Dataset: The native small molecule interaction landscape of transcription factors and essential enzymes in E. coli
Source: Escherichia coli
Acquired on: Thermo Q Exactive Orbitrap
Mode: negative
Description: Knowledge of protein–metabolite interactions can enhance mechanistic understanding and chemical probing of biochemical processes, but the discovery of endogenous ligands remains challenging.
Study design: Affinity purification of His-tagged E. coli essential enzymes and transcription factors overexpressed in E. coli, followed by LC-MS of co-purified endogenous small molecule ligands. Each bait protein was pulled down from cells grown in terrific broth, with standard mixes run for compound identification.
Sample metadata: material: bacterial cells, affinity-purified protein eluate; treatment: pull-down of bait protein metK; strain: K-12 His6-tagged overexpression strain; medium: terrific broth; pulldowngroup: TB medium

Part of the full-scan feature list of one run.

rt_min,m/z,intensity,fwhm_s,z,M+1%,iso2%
1.78,137.096,1.6e4,76,-,-,-
1.78,234.932,1.4e4,31,-,-,-
1.80,482.829,1.8e4,15,-,-,-
1.80,873.701,1.5e4,9,-,-,-
1.80,355.340,1.4e4,13,-,-,-
1.83,150.063,1.5e4,102,-,-,-
1.89,188.100,1.4e4,73,-,-,-
1.91,113.034,2.9e4,337,-,-,-
1.91,174.949,2.2e4,45,-,-,-
1.91,190.980,1.9e4,214,-,-,-
1.93,280.880,2.7e4,119,-,-,-
1.95,281.878,3.1e4,96,-,-,-
1.95,117.044,1.9e4,22,-,-,-
1.95,223.118,1.5e4,44,-,-,-
1.95,121.069,1.1e4,12,-,-,-
1.97,216.903,1.6e4,51,-,-,-
2.00,532.805,1.3e4,17,-,-,-
2.02,346.852,2.6e4,95,-,-,-
2.02,197.902,1.4e4,94,-,-,-
2.04,178.933,5.1e4,44,-,-,-
2.04,306.859,2.8e4,83,-,-,-
2.04,693.762,1.5e4,12,-,-,-
2.04,638.770,1.4e4,13,-,-,-
2.04,215.009,1.3e4,13,-,-,-
2.04,186.157,1.2e4,26,-,-,-
2.06,244.905,7.4e4,46,-,-,-
2.06,726.748,1.6e4,12,-,-,-
2.06,673.765,1.3e4,19,-,-,-
2.08,310.877,3.8e4,51,-,-,-
2.08,408.854,1.9e4,33,-,-,-
2.08,840.698,1.7e4,35,-,-,-
2.08,620.783,1.4e4,18,-,-,-
2.08,134.060,1.2e4,8,-,-,-
2.10,204.912,5.8e4,38,-,-,-
2.10,350.870,3.9e4,53,-,-,-
2.10,240.887,3.7e4,93,-,-,-
2.10,416.841,3.5e4,62,-,-,-
2.10,628.770,2.1e4,35,-,-,-
2.12,182.930,1.6e4,44,-,-,-
2.12,239.059,1.5e4,50,-,-,-
2.12,250.144,1.4e4,67,-,-,-
2.15,221.118,1.5e4,24,-,-,-
2.15,356.000,1.4e4,58,-,-,-
2.15,946.662,1.4e4,12,-,-,-
2.15,147.044,1.1e4,26,-,-,-
2.17,209.154,1.4e4,29,-,-,-
2.17,284.898,1.3e4,24,-,-,-
2.17,168.019,1.2e4,13,-,-,-
2.19,309.170,1.1e4,31,-,-,-
2.19,242.212,1.0e4,22,-,-,-
2.21,456.834,2.3e4,47,-,-,-
2.21,255.160,1.5e4,88,-,-,-
2.21,734.733,1.4e4,28,-,-,-
2.23,522.806,2.6e4,31,-,-,-
2.23,116.958,2.6e4,54,-,-,-
2.23,130.925,2.3e4,73,-,-,-
2.23,452.816,1.5e4,69,-,-,-
2.23,200.941,1.5e4,35,-,-,-
2.23,235.953,1.3e4,12,-,-,-
2.23,156.951,1.2e4,21,-,-,-
2.23,163.024,9.5e3,10,-,-,-
2.25,562.798,2.0e4,49,-,-,-
2.27,191.070,1.2e4,29,-,-,-
2.27,239.201,1.2e4,15,-,-,-
2.27,121.069,1.1e4,13,-,-,-
2.27,171.977,1.1e4,13,-,-,-
2.29,283.191,1.8e4,180,-,-,-
2.29,149.096,1.1e4,18,-,-,-
2.29,134.045,9.7e3,5,-,-,-
2.32,117.044,1.4e4,70,-,-,-
2.32,132.065,1.2e4,63,-,-,-
2.32,160.948,1.1e4,24,-,-,-
2.34,116.024,1.5e4,26,-,-,-
2.34,168.102,1.1e4,32,-,-,-
2.34,170.118,9.6e3,13,-,-,-
2.34,129.029,9.2e3,9,-,-,-
2.38,402.006,1.5e4,35,-,-,-
2.38,186.121,1.1e4,27,-,-,-
2.40,179.107,1.1e4,14,-,-,-
2.40,241.071,9.2e3,10,-,-,-
2.42,193.107,1.5e4,33,-,-,-
2.42,107.049,9.3e3,17,-,-,-
2.44,215.905,4.0e4,73,-,-,-
2.44,138.940,2.3e4,44,-,-,-
2.44,192.925,1.9e4,74,-,-,-
2.44,193.923,1.7e4,77,-,-,-
2.44,125.898,1.6e4,14,-,-,-
2.44,132.995,1.1e4,28,-,-,-
2.47,242.883,1.7e4,65,-,-,-
2.47,558.780,1.7e4,63,-,-,-
2.47,137.891,1.5e4,33,-,-,-
2.47,214.152,1.0e4,13,-,-,-
2.49,109.941,1.3e4,41,-,-,-
2.49,271.228,1.3e4,28,-,-,-
2.51,200.894,2.2e4,77,-,-,-
2.51,149.933,1.6e4,56,-,-,-
2.51,109.039,1.1e4,8,-,-,-
2.51,135.080,1.1e4,26,-,-,-
2.53,214.908,3.0e4,96,-,-,-
2.53,321.870,2.3e4,85,-,-,-
2.53,492.809,1.5e4,54,-,-,-
2.53,134.045,1.3e4,22,-,-,-
2.55,234.932,1.7e4,21,-,-,-
2.59,386.844,1.8e4,90,-,-,-
2.59,426.837,1.3e4,13,-,-,-
2.59,148.039,1.0e4,10,-,-,-
2.62,168.910,1.6e4,33,-,-,-
2.62,233.924,1.4e4,12,-,-,-
2.62,664.744,1.2e4,32,-,-,-
2.62,149.951,1.2e4,9,-,-,-
2.62,181.013,1.0e4,9,-,-,-
2.62,387.842,1.0e4,23,-,-,-
2.62,214.942,9.7e3,28,-,-,-
2.64,125.899,2.0e4,19,-,-,-
2.64,320.872,1.7e4,74,-,-,-
2.64,107.016,1.1e4,14,-,-,-
2.66,116.961,9.3e3,13,-,-,-
2.68,224.077,3.1e4,77,-,-,-
2.68,118.050,3.0e4,81,-,-,-
2.68,197.987,1.4e4,13,-,-,-
2.68,191.070,1.3e4,26,-,-,-
2.68,484.849,9.5e3,8,-,-,-
2.70,270.812,4.9e4,251,-,-,-
2.70,211.170,1.6e4,110,-,-,-
2.70,149.096,1.3e4,32,-,-,-
2.70,157.013,9.9e3,26,-,-,-
2.72,134.922,1.7e4,53,-,-,-
2.72,293.175,1.5e4,95,-,-,-
2.72,144.029,1.0e4,17,-,-,-
2.72,118.997,8.1e3,13,-,-,-
2.74,285.270,1.2e4,13,-,-,-
2.74,493.806,1.1e4,14,-,-,-
2.77,402.006,1.3e4,44,-,-,-
2.77,180.066,1.1e4,17,-,-,-
2.77,269.103,9.8e3,13,-,-,-
2.83,270.215,1.3e4,64,-,-,-
2.85,1381.968,1.7e4,83,-,-,-
2.85,233.924,1.1e4,15,-,-,-
2.87,125.899,1.9e4,13,-,-,-
2.87,186.120,1.1e4,19,-,-,-
2.87,298.246,1.1e4,15,-,-,-
2.89,116.042,1.5e4,79,-,-,-
2.89,355.340,1.3e4,50,-,-,-
2.89,145.040,1.0e4,41,-,-,-
2.91,178.071,4.2e4,87,-,-,-
2.94,239.059,1.3e4,12,-,-,-
2.94,251.128,1.2e4,49,-,-,-
2.94,134.023,1.1e4,13,-,-,-
2.96,169.069,1.4e4,47,-,-,-
2.96,149.079,1.4e4,65,-,-,-
2.96,186.157,1.3e4,19,-,-,-
2.96,209.154,1.2e4,29,-,-,-
2.96,116.024,1.1e4,29,-,-,-
2.98,237.134,1.9e4,160,-,-,-
2.98,1281.973,1.2e4,19,-,-,-
3.02,297.959,1.4e4,67,-,-,-
3.02,197.987,1.3e4,12,-,-,-
3.04,125.899,2.6e4,9,-,-,-
3.04,281.160,1.4e4,78,-,-,-
3.04,144.054,1.3e4,46,-,-,-
3.04,152.985,1.1e4,18,-,-,-
3.06,309.170,1.3e4,28,-,-,-
3.09,269.077,2.7e4,18,-,-,-
3.09,215.009,1.4e4,68,-,-,-
3.11,204.087,1.4e4,23,-,-,-
3.11,249.097,1.3e4,14,-,-,-
3.11,227.986,1.2e4,26,-,-,-
3.13,300.018,1.9e4,35,-,-,-
3.13,132.899,1.5e4,41,-,-,-
3.13,157.013,1.3e4,31,-,-,-
3.13,161.063,1.2e4,22,-,-,-
3.15,211.060,1.1e4,13,-,-,-
3.17,114.055,3.2e4,334,-,-,-
3.17,196.024,1.7e4,23,-,-,-
3.17,245.066,1.4e4,15,-,-,-
3.17,210.040,1.4e4,17,-,-,-
3.17,355.340,1.2e4,6,-,-,-
3.17,179.107,1.2e4,9,-,-,-
3.17,107.016,1.2e4,19,-,-,-
3.19,125.899,4.2e4,13,-,-,-
3.19,186.120,9.9e3,8,-,-,-
3.21,226.108,1.7e4,46,-,-,-
3.21,201.039,1.2e4,17,-,-,-
3.24,242.103,1.7e4,90,-,-,-
3.24,240.123,1.6e4,20,-,-,-
3.24,242.212,1.4e4,23,-,-,-
3.24,121.069,1.2e4,13,-,-,-
3.26,221.066,1.2e4,14,-,-,-
3.28,341.288,1.7e4,188,-,-,-
3.28,270.215,1.4e4,35,-,-,-
3.30,193.050,1.1e4,15,-,-,-
3.32,297.959,1.3e4,10,-,-,-
3.34,259.082,1.7e4,63,-,-,-
3.34,214.188,1.2e4,15,-,-,-
3.38,215.111,5.1e4,28,-,-,-
3.38,153.018,2.4e4,239,-,-,-
3.38,314.033,1.8e4,18,-,-,-
3.38,261.098,1.7e4,32,-,-,-
3.38,237.087,1.7e4,10,-,-,-
3.38,286.002,1.6e4,65,-,-,-
